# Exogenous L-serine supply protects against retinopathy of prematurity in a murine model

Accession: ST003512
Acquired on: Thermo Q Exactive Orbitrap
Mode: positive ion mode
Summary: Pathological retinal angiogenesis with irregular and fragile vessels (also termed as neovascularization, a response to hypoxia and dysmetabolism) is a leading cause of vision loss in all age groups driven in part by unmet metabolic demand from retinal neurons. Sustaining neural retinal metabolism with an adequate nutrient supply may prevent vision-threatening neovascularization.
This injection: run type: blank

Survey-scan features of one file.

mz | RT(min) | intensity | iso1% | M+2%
132.0653 | 6.91 | 2.2e4 | - | -
182.1018 | 6.91 | 1.1e4 | - | -
150.0545 | 6.91 | 1.1e4 | - | -
200.0731 | 6.91 | 8.7e3 | - | -
125.0960 | 6.91 | 5.9e3 | - | -
322.8466 | 6.93 | 1.0e4 | - | -
345.0966 | 6.93 | 8.7e3 | - | -
152.0702 | 6.93 | 7.7e3 | - | -
140.0704 | 6.93 | 6.8e3 | - | -
103.0392 | 6.93 | 6.6e3 | - | -
235.1685 | 6.93 | 6.0e3 | - | -
264.0403 | 6.95 | 6.0e3 | - | -
167.0252 | 6.95 | 5.8e3 | - | -
144.9498 | 6.98 | 3.7e4 | - | -
150.0263 | 6.98 | 6.0e3 | - | -
282.0469 | 7.00 | 1.5e4 | - | -
165.0752 | 7.00 | 1.5e4 | - | -
216.0348 | 7.00 | 7.2e3 | - | -
180.1014 | 7.00 | 6.9e3 | - | -
274.9308 | 7.02 | 7.3e3 | - | -
120.0656 | 7.02 | 7.2e3 | - | -
200.0078 | 7.02 | 7.1e3 | - | -
184.0599 | 7.02 | 6.3e3 | - | -
400.8865 | 7.02 | 5.9e3 | - | -
213.0726 | 7.04 | 8.9e3 | - | -
230.0530 | 7.06 | 3.1e4 | - | -
631.8025 | 7.06 | 8.3e3 | - | -
232.1535 | 7.06 | 7.3e3 | - | -
387.1357 | 7.06 | 7.1e3 | - | -
352.9079 | 7.06 | 6.7e3 | - | -
215.1383 | 7.06 | 6.2e3 | - | -
293.0674 | 7.06 | 6.1e3 | - | -
240.9974 | 7.09 | 1.4e4 | - | -
292.0740 | 7.09 | 7.3e3 | - | -
150.1450 | 7.11 | 1.4e4 | - | -
183.0758 | 7.11 | 1.3e4 | - | -
175.0012 | 7.11 | 1.1e4 | - | -
177.0570 | 7.11 | 7.7e3 | - | -
323.1624 | 7.11 | 6.1e3 | - | -
159.0273 | 7.13 | 3.8e4 | - | -
276.1070 | 7.13 | 7.0e3 | - | -
134.0810 | 7.13 | 5.9e3 | - | -
145.0141 | 7.15 | 3.3e4 | - | -
140.0340 | 7.15 | 1.1e4 | - | -
189.0402 | 7.15 | 7.5e3 | - | -
211.0706 | 7.18 | 1.4e4 | - | -
147.0841 | 7.18 | 6.3e3 | - | -
259.1168 | 7.20 | 5.9e3 | - | -
122.0080 | 7.24 | 8.7e3 | - | -
204.0431 | 7.27 | 1.4e4 | - | -
200.0578 | 7.29 | 1.8e4 | - | -
192.1588 | 7.29 | 6.9e3 | - | -
103.0545 | 7.31 | 4.2e4 | - | -
144.1017 | 7.31 | 7.5e3 | - | -
175.1096 | 7.31 | 7.3e3 | - | -
283.0443 | 7.33 | 1.1e4 | - | -
78.3380 | 7.33 | 7.0e3 | - | -
213.1590 | 7.33 | 5.9e3 | - | -
206.0241 | 7.36 | 3.0e4 | - | -
242.1046 | 7.36 | 1.1e4 | - | -
74.0856 | 7.36 | 6.8e3 | - | -
309.2262 | 7.36 | 6.6e3 | - | -
107.0493 | 7.36 | 6.5e3 | - | -
172.1691 | 7.36 | 6.5e3 | - | -
191.1101 | 7.38 | 1.7e4 | - | -
264.0364 | 7.38 | 8.2e3 | - | -
244.1900 | 7.38 | 8.0e3 | - | -
318.9378 | 7.38 | 7.2e3 | - | -
105.9536 | 7.40 | 5.5e4 | - | -
122.0565 | 7.40 | 1.7e4 | - | -
323.1623 | 7.40 | 6.2e3 | - | -
187.0708 | 7.42 | 2.8e4 | - | -
189.0364 | 7.42 | 6.1e3 | - | -
122.1053 | 7.44 | 1.8e4 | - | -
71.0497 | 7.44 | 1.4e4 | - | -
341.0141 | 7.44 | 6.5e3 | - | -
212.1638 | 7.44 | 6.3e3 | - | -
101.0600 | 7.47 | 2.0e4 | - | -
209.0526 | 7.47 | 7.7e3 | - | -
78.9848 | 7.47 | 5.9e3 | - | -
159.0624 | 7.49 | 4.9e4 | - | -
83.0497 | 7.49 | 1.7e4 | - | -
204.1225 | 7.49 | 7.3e3 | - | -
224.1638 | 7.49 | 6.3e3 | - | -
119.0703 | 7.51 | 3.0e4 | - | -
144.9511 | 7.51 | 2.8e4 | - | -
279.0862 | 7.51 | 1.2e4 | - | -
221.0832 | 7.51 | 8.2e3 | - | -
313.2727 | 7.51 | 5.9e3 | - | -
198.1846 | 7.54 | 7.3e3 | - | -
420.3180 | 7.54 | 6.3e3 | - | -
261.0757 | 7.54 | 6.0e3 | - | -
265.0338 | 7.54 | 6.0e3 | - | -
105.0701 | 7.54 | 6.0e3 | - | -
235.0601 | 7.56 | 4.7e4 | - | -
166.0243 | 7.56 | 2.4e4 | - | -
304.2474 | 7.56 | 7.6e3 | - | -
721.6437 | 7.56 | 6.5e3 | - | -
189.0727 | 7.58 | 3.1e4 | - | -
159.0468 | 7.58 | 9.9e3 | - | -
